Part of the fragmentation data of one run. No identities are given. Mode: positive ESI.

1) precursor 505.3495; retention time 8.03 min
505.345,100
503.284,20
503.348,17
502.846,17
209.088,11
463.355,11
502.362,11
81.030,10
184.154,9
468.295,8
471.933,7
168.079,7
109.068,6
261.103,6
287.163,6
301.215,6
349.272,6
399.261,6
448.050,6
481.363,6
294.218,6
184.893,5

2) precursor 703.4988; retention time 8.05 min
699.982,100
700.484,58
699.479,24
700.983,22
701.488,10
703.498,5

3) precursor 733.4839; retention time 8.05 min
731.443,100
699.978,58
699.488,45
700.471,25
337.104,19
730.475,18
157.118,12
730.537,10
663.810,8
700.990,8
563.373,8
678.010,7
117.074,7
226.949,7
665.449,7
211.178,7
512.031,7
261.118,7
322.887,7
117.099,6
389.261,6
264.182,6

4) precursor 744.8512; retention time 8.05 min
744.851,100
308.296,35
742.530,31
184.890,19
215.143,18
742.489,18
224.104,17
343.257,17
472.911,16
698.962,15
743.186,15
291.161,15
680.464,15
725.490,15
267.846,14
433.239,14
603.411,14
158.969,13
421.248,13
741.508,13
191.101,13
699.457,13

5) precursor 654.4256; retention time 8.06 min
337.105,100
338.108,26
654.427,18
652.450,10
651.453,9
652.747,6
652.412,6
652.069,5
305.155,4
330.233,4

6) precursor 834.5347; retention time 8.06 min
834.525,100
226.955,42
481.265,20
482.265,19
832.563,18
832.610,17
184.896,15
791.015,12
670.599,11
89.059,11
791.972,11
289.250,10
441.974,10
337.126,10
830.592,10
831.595,10
158.964,9
333.306,9
391.202,9
683.374,9
831.510,9
571.380,9

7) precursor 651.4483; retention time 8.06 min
337.105,100
338.111,12
651.447,11
649.459,7
648.434,5
648.894,5
648.387,4

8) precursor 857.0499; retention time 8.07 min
857.053,100
853.553,57
855.087,41
363.170,35
854.567,35
854.075,31
233.185,29
252.876,29
270.989,29
218.924,27
411.010,26
487.202,26
226.955,26
617.373,25
238.969,24
853.609,24
459.209,23
767.478,23
132.095,21
177.090,21
338.156,21
658.890,21

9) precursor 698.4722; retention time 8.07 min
698.472,100
244.165,11
696.474,7
695.992,7
233.178,6
117.091,6
563.382,5
157.123,5
695.492,5
337.105,5
695.456,4
186.122,4
331.216,4
331.230,4
273.193,4
206.143,3
175.140,3
226.949,3
101.099,2
115.072,2
213.116,2
173.117,2

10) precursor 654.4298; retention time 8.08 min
337.106,100
338.109,29
654.422,25
652.418,8
651.449,5
101.062,4
210.124,4

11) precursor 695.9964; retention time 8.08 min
693.453,100
695.989,86
186.125,70
563.366,51
226.951,45
157.123,43
117.092,42
115.074,40
420.887,39
164.928,31
211.095,31
389.250,29
692.480,29
447.293,25
679.467,24
184.886,23
214.145,22
688.990,22
430.914,22
175.142,21
692.399,21
692.926,21

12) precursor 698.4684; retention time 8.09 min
698.470,100
696.488,6
389.271,5
115.079,5
117.093,4
185.118,3
695.446,3
273.190,3
418.290,3
244.167,3
621.435,3
385.214,2
455.289,2
664.934,2
545.367,2
173.121,2
175.134,2
655.419,2
296.104,2
337.098,2
562.355,2
360.278,2

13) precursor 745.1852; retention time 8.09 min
745.179,100
743.517,25
737.512,23
743.483,22
337.106,20
389.265,17
742.523,16
339.291,15
282.197,15
698.968,14
684.417,14
309.300,12
685.441,11
313.200,11
698.461,10
738.182,10
505.334,10
308.297,10
447.311,10
742.025,10
743.658,10
728.635,9

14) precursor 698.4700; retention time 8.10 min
698.471,100
117.091,6
695.464,6
696.487,5
115.079,4
695.995,4
331.227,3
688.497,3
694.457,2
387.244,2
214.135,2
695.671,2
302.206,2
505.332,2
186.127,1
680.453,1
226.947,1
688.983,1
695.370,1
215.152,1
185.101,1
204.155,1

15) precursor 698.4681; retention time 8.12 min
698.474,100
695.463,5
695.996,5
696.484,4
696.962,3
226.952,3
684.624,2
175.138,2
302.208,2
115.077,2
680.481,2
696.424,2
186.128,2
401.344,2
362.927,2
214.140,2
365.138,2
609.704,2
245.151,2
422.835,2
215.149,2
312.306,2

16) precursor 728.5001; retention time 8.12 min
728.501,100
724.606,17
725.834,10
724.968,9
726.033,9
725.484,7
726.515,6
698.981,6
725.618,6
724.494,5
81.031,5
186.122,5
273.187,4
244.153,4
117.092,4
226.952,3
255.156,3
726.131,3
507.025,3
725.933,3
215.161,3
726.613,3

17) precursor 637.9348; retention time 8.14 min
337.105,100
226.955,93
637.932,85
617.406,80
635.427,79
87.044,45
81.031,42
338.109,40
635.478,40
117.093,38
362.922,38
593.701,36
636.405,34
283.261,34
231.156,33
421.250,33
200.121,31
325.201,31
337.135,31
507.270,30
597.453,28
232.126,27

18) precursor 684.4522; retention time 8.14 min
684.460,100
681.969,13
680.946,12
681.431,11
680.453,10
682.467,10
366.151,10
117.088,8
214.144,7
444.282,7
661.447,7
637.397,7
321.053,6
185.115,6
314.214,6
365.134,6
177.119,6
145.086,5
107.972,5
290.715,5
639.470,5
116.079,5

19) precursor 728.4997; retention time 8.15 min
728.499,100
726.023,9
726.523,6
117.093,6
725.479,5
724.974,5
724.602,4
215.150,3
186.122,2
725.833,2
725.608,2
273.187,2
726.166,2
724.480,2
175.135,1
302.213,1
233.170,1
430.292,1
360.764,1
302.713,1
725.393,1
187.135,1

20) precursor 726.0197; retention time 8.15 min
723.600,100
723.392,44
724.466,43
726.027,23
117.090,22
175.134,19
215.146,15
99.080,15
723.477,13
718.514,11
724.396,11
233.167,11
724.051,10
724.516,10
108.088,10
244.174,10
699.232,8
171.014,7
256.162,7
722.486,7
506.339,7
215.179,7

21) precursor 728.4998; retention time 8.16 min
728.501,100
726.018,6
726.516,4
724.972,4
725.482,4
117.093,3
233.179,2
725.528,2
186.124,2
718.018,1
244.164,1
717.516,1
724.611,1
725.614,1
726.170,1
226.955,1
725.392,1
724.223,1
302.213,1
725.849,1
273.195,1
215.146,1

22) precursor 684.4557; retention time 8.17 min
684.456,100
680.947,6
682.470,5
681.492,4
681.975,4
661.452,4
87.043,3
177.109,3
271.155,3
661.940,3
81.032,3
505.343,3
681.430,3
681.547,3
115.075,2
125.094,2
255.147,2
552.356,2
449.317,2
561.373,2
540.265,2
662.467,2

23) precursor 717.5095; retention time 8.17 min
117.091,100
215.146,62
244.169,49
175.134,34
186.121,31
308.293,23
684.942,23
505.328,21
389.249,20
447.295,19
115.075,18
717.515,17
302.222,15
273.189,14
332.226,14
563.384,14
703.926,14
429.283,14
235.185,13
371.241,13
715.442,13
715.535,13

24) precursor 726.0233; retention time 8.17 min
724.470,100
726.025,77
723.603,54
723.390,52
117.092,38
175.136,38
226.949,26
723.478,25
81.032,22
215.147,21
389.250,20
447.294,19
602.476,19
621.328,19
724.399,18
244.162,17
331.213,17
717.501,17
233.177,16
87.042,15
621.419,14
184.892,14

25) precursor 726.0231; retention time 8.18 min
724.470,100
117.091,67
726.019,63
723.394,58
186.126,37
244.171,30
273.195,28
447.289,24
115.073,23
233.176,21
722.506,20
724.403,18
718.022,18
563.370,17
99.080,16
331.229,15
723.596,15
621.338,14
717.502,13
215.160,12
505.333,12
724.148,12

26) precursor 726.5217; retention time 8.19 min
726.520,100
724.970,85
724.468,55
389.250,34
117.090,27
244.165,26
175.133,26
505.335,24
723.496,21
273.191,21
233.174,19
717.498,18
331.212,18
723.397,17
563.393,14
215.145,14
331.728,14
157.102,13
724.382,13
724.604,13
118.098,13
622.421,12

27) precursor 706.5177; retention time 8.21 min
365.138,100
703.445,58
703.635,57
703.533,57
702.956,54
704.518,43
226.948,35
704.642,34
233.175,33
117.092,27
158.964,24
430.918,23
204.158,22
87.045,16
115.075,16
703.950,16
313.200,15
652.338,15
157.123,15
498.896,15
216.930,14
175.139,14

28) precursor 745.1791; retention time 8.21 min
745.177,100
743.537,19
743.189,15
742.462,10
175.137,10
742.020,9
306.206,8
742.844,8
743.441,8
291.230,7
200.954,7
742.532,7
117.091,7
737.511,6
417.374,6
336.933,6
682.105,6
287.157,5
305.764,5
273.193,5
95.088,5
353.288,5

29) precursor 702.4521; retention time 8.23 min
702.452,100
699.975,81
699.481,66
700.480,63
365.137,46
226.946,34
175.135,34
430.911,33
698.962,28
115.077,24
362.927,22
681.589,22
540.483,17
117.094,16
385.330,16
111.076,14
233.173,14
683.393,14
262.193,13
544.465,13
682.584,13
204.920,12

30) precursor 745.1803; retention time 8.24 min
745.182,100
743.519,12
306.205,8
742.505,6
743.198,6
325.217,5
743.437,4
737.511,4
566.466,4
175.139,4
363.917,4
741.524,3
726.469,3
117.092,3
472.904,3
101.098,3
545.358,3
157.125,3
583.396,3
719.634,3
200.953,3
226.957,3

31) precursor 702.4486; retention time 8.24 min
702.458,100
699.973,44
700.474,35
226.950,23
699.480,21
175.137,19
699.417,13
337.112,12
291.219,11
111.944,9
365.141,9
384.322,9
425.316,8
117.092,8
217.104,8
385.769,8
417.346,8
698.981,8
137.106,8
287.140,8
616.817,7
632.213,7

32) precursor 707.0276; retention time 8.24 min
365.135,100
703.461,79
703.969,42
233.175,32
703.937,32
87.048,30
99.077,28
291.208,28
599.427,26
175.137,25
704.465,24
705.462,24
117.090,21
704.553,21
425.307,19
705.388,19
115.074,18
176.133,18
297.204,17
669.431,17
704.619,17
366.144,16

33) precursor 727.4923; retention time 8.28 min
727.492,100
724.968,10
725.499,9
724.473,8
117.094,6
725.834,5
186.124,4
599.426,3
600.433,3
337.103,2
302.210,2
717.511,2
725.400,2
233.171,2
724.395,2
389.236,2
157.120,2
387.234,2
433.263,2
679.465,2
115.079,2
447.299,2

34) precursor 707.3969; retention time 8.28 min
707.398,100
365.139,23
669.929,11
577.258,7
366.141,7
653.342,6
705.451,6
651.343,5
249.159,5
595.270,5
117.090,5
703.955,5
651.316,5
166.128,5
291.234,5
505.282,4
652.338,4
661.450,4
159.065,4
521.198,4
599.433,4
705.383,4

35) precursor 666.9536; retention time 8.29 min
599.427,100
87.044,67
600.426,50
666.945,50
621.413,41
90.976,28
665.441,25
258.163,24
325.210,19
664.461,19
663.399,17
664.404,17
309.288,16
636.909,16
200.116,16
81.033,16
646.878,15
158.971,15
646.432,14
599.345,14
506.055,13
636.417,13

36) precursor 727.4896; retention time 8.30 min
727.494,100
337.104,17
725.504,13
724.965,7
725.004,6
724.477,5
115.075,5
725.833,4
273.180,4
717.499,3
338.107,3
117.094,3
725.955,2
226.956,2
214.140,2
414.273,2
599.420,2
240.842,2
479.289,2
723.382,2
723.596,2
204.162,2

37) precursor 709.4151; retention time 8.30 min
709.414,100
707.398,29
365.135,19
337.104,18
706.963,14
706.468,11
707.481,10
653.346,4
597.296,4
680.422,3
200.120,3
579.276,3
338.107,3
398.921,3
551.286,3
87.042,2
705.937,2
568.261,2
579.309,2
580.288,2
81.031,2
599.433,2

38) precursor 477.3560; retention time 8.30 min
477.355,100
475.326,14
337.106,5
216.926,3
237.951,3
345.230,2
215.018,2
204.994,2
437.330,2
475.186,2
340.712,2
443.398,2
378.203,2
341.209,2
475.275,2
171.015,2
177.101,1
338.112,1
412.349,1
207.971,1
322.816,1

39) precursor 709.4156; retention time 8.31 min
709.414,100
707.404,18
365.135,16
337.104,14
707.476,11
706.467,9
706.970,6
653.342,6
579.278,4
707.312,3
654.342,3
551.294,2
338.112,2
117.093,2
651.333,2
690.966,2
297.032,2
631.935,2
366.135,2
653.294,2
706.718,2
662.459,2

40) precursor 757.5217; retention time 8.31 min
757.522,100
365.135,17
755.541,9
755.049,6
366.138,5
727.492,4
755.475,2
273.190,2
117.089,1
545.368,1
445.235,1
753.519,1
746.527,1
485.330,1
667.762,1
754.517,1
423.185,1
752.540,1
378.002,1
754.606,1
263.149,1
389.254,1

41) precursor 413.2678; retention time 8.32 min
413.270,100
145.101,12
256.966,9
379.337,8
131.089,8
301.138,8
135.118,8
209.075,7
109.100,6
128.119,6
132.090,6
298.801,6
80.952,6
201.157,6
107.052,6
273.254,6
411.166,6
411.362,6
159.116,5
191.108,5
230.992,5
346.032,5

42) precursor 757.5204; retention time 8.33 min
757.522,100
755.036,8
365.136,4
755.538,4
117.092,3
175.133,3
244.170,2
331.736,2
447.290,2
754.520,1
243.113,1
273.190,1
727.986,1
366.133,1
233.173,1
129.994,1
749.510,1
755.100,1
404.939,1
445.232,1
727.511,1
215.139,1

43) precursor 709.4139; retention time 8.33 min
709.415,100
707.400,30
365.137,10
653.348,8
337.105,5
707.497,5
690.474,5
706.472,3
579.286,3
706.968,3
366.143,3
707.312,3
654.361,3
258.168,2
597.303,2
475.201,2
563.372,2
184.893,2
448.332,2
705.952,2
523.214,2
496.320,2

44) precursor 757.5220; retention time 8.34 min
757.522,100
755.048,4
755.540,3
175.134,2
365.138,2
366.135,1
117.089,1
273.190,1
747.030,1
447.307,1
340.239,1
186.123,1
244.163,1
215.152,1
505.346,1
503.304,1
727.498,1
429.280,1
313.207,1
563.364,1
621.413,1
115.075,1

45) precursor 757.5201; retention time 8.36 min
757.519,100
755.042,4
755.545,4
273.185,2
233.173,2
621.417,1
215.143,1
447.294,1
117.094,1
747.033,1
302.209,1
754.514,1
365.135,1
244.170,1
389.243,1
387.234,1
746.530,1
176.136,1
563.378,1
755.951,1
737.502,1
186.126,1

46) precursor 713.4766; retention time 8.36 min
713.478,100
710.993,9
710.414,6
226.957,5
711.520,4
81.032,4
691.997,4
690.980,4
691.480,4
690.463,3
175.134,3
197.114,2
711.391,2
445.352,2
476.292,2
670.681,2
308.297,2
677.445,2
389.239,2
591.391,2
445.281,2
137.098,2

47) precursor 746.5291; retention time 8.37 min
744.845,100
117.092,24
273.190,18
186.126,11
175.132,10
244.169,10
215.147,9
233.172,9
746.530,8
679.456,8
99.079,8
447.293,7
621.421,5
563.374,5
302.208,5
389.247,5
744.551,5
737.517,5
743.521,5

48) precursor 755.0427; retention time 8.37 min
755.041,100
505.345,28
215.144,25
621.420,24
244.167,22
175.135,21
679.464,20
117.093,20
313.199,17
233.176,16
302.210,15
389.264,15
563.383,15
619.411,14
447.293,14
561.369,13
737.516,13
751.502,12
331.212,12
747.031,11
81.032,11
226.953,10

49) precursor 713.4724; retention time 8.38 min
713.477,100
711.501,6
690.474,5
711.007,5
710.484,4
87.045,3
691.485,3
711.667,2
277.228,2
279.183,2
709.962,2
701.418,2
229.137,2
418.228,2
206.143,2
690.954,2
711.419,2
455.478,2
312.996,2
395.082,2
676.833,2
175.131,2

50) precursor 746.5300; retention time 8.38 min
744.846,100
117.091,24
244.169,22
215.146,16
175.133,15
186.127,14
273.186,14
302.209,11
447.293,9
746.521,9
563.381,9
743.864,9
743.532,8
81.032,8
505.332,8
679.463,8
737.505,8
621.423,7
233.175,7
101.096,6
331.226,6
429.284,5

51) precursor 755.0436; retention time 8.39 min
755.046,100
679.462,39
563.380,38
447.291,35
389.255,31
244.163,19
117.094,18
337.111,17
213.112,17
273.186,17
505.336,17
503.326,15
186.128,15
215.147,14
302.210,14
175.133,14
331.236,13
737.504,13
753.488,12
622.418,12
99.084,12
747.048,12

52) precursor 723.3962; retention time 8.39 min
723.396,100
337.104,10
226.953,8
667.326,8
720.491,7
720.454,6
721.496,6
668.333,6
233.178,5
720.957,5
252.877,5
555.213,4
721.465,4
612.272,4
166.129,3
690.627,3
705.593,3
87.045,3
611.258,3
537.203,3
556.216,3
195.007,3

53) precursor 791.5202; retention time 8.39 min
758.022,100
757.524,93
758.526,53
789.494,20
789.564,10
759.029,9
759.526,7
757.019,7
226.947,6
757.944,6
788.520,6
789.440,6
791.510,5
337.107,5
745.502,5
607.519,5
756.850,5
758.821,4
182.895,4
338.109,4
252.876,4
749.016,4

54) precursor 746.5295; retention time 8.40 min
744.845,100
186.123,30
117.091,26
273.189,20
215.148,16
244.166,16
175.133,12
447.297,12
157.122,10
233.175,8
621.416,8
99.081,8
115.076,8
389.256,7
331.230,7
744.500,7
302.207,7
743.199,7
743.531,7
206.140,6
313.197,6
81.032,6

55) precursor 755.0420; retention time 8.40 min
755.047,100
215.145,44
117.091,40
186.126,25
621.417,25
273.187,24
302.209,24
563.380,23
175.131,22
389.273,21
505.339,20
679.459,20
244.167,19
447.292,19
331.221,16
360.250,16
747.036,16
746.524,15
747.532,14
445.272,13
753.486,13
255.158,13

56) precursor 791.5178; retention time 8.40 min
757.519,100
758.022,79
758.522,50
789.490,19
759.022,17
757.018,14
756.509,9
759.514,7
788.546,6
744.850,5
745.830,5
788.192,5
184.067,4
787.505,4

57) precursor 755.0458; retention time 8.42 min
755.037,100
447.297,38
505.339,27
175.134,26
389.251,26
117.095,24
737.503,22
621.423,22
244.164,20
751.504,17
753.508,16
186.121,16
233.176,16
563.381,15
302.207,14
157.123,14
115.075,14
622.422,14
561.360,13
271.151,13
81.032,11
215.142,11

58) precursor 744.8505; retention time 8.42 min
744.846,100
186.127,19
447.292,17
273.187,17
117.091,16
175.133,16
505.334,16
215.145,13
244.166,12
389.251,11
99.080,10
621.421,10
157.123,9
679.457,8
563.378,8
742.505,7
115.074,7
308.292,7
302.206,6
233.173,6
564.377,6
87.045,5

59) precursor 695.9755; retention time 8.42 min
695.974,100
87.044,94
226.953,59
420.890,48
693.488,37
258.166,34
694.460,31
692.526,30
287.181,28
676.458,28
646.929,28
517.341,23
85.092,23
675.451,22
675.492,21
675.943,21
256.187,20
362.925,20
669.107,20
676.092,20
171.103,20
188.979,20

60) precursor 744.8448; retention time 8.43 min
744.849,100
244.167,18
117.092,17
215.146,16
186.123,16
505.336,15
742.999,10
302.208,10
115.076,10
447.295,10
743.195,9
737.498,8
679.466,8
389.261,7
273.184,7
680.466,7
175.134,7
742.498,6
563.379,6
157.102,5
185.120,5
81.032,5

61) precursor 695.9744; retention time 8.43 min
87.045,100
695.972,94
226.951,70
693.476,42
675.951,39
337.107,35
676.479,30
692.466,30
216.927,27
647.402,24
203.134,23
255.157,22
200.120,22
675.450,22
117.093,20
694.454,20
315.167,19
426.830,19
430.909,19
97.071,18
211.132,17
626.883,17

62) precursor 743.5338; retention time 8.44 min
679.460,100
117.093,95
215.144,92
447.297,90
737.506,90
244.167,90
115.075,81
273.185,79
302.207,68
175.133,64
331.230,61
186.124,60
157.122,59
81.032,57
445.278,55
741.524,55
467.313,53
621.420,53
206.141,49
389.251,49
233.173,47
371.240,43

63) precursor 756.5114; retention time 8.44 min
756.514,100
754.516,5
117.092,4
447.297,4
754.027,4
233.174,3
389.249,3
679.465,3
621.421,3
505.337,3
313.201,2
302.206,2
331.223,2
737.508,2
302.714,2
157.119,2
371.238,2
747.530,2
677.437,2
746.532,2
115.076,2
445.286,2

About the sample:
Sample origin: Homo sapiens
Mass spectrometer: maXis
Material: feces
Project: Danone fermentation study
MassIVE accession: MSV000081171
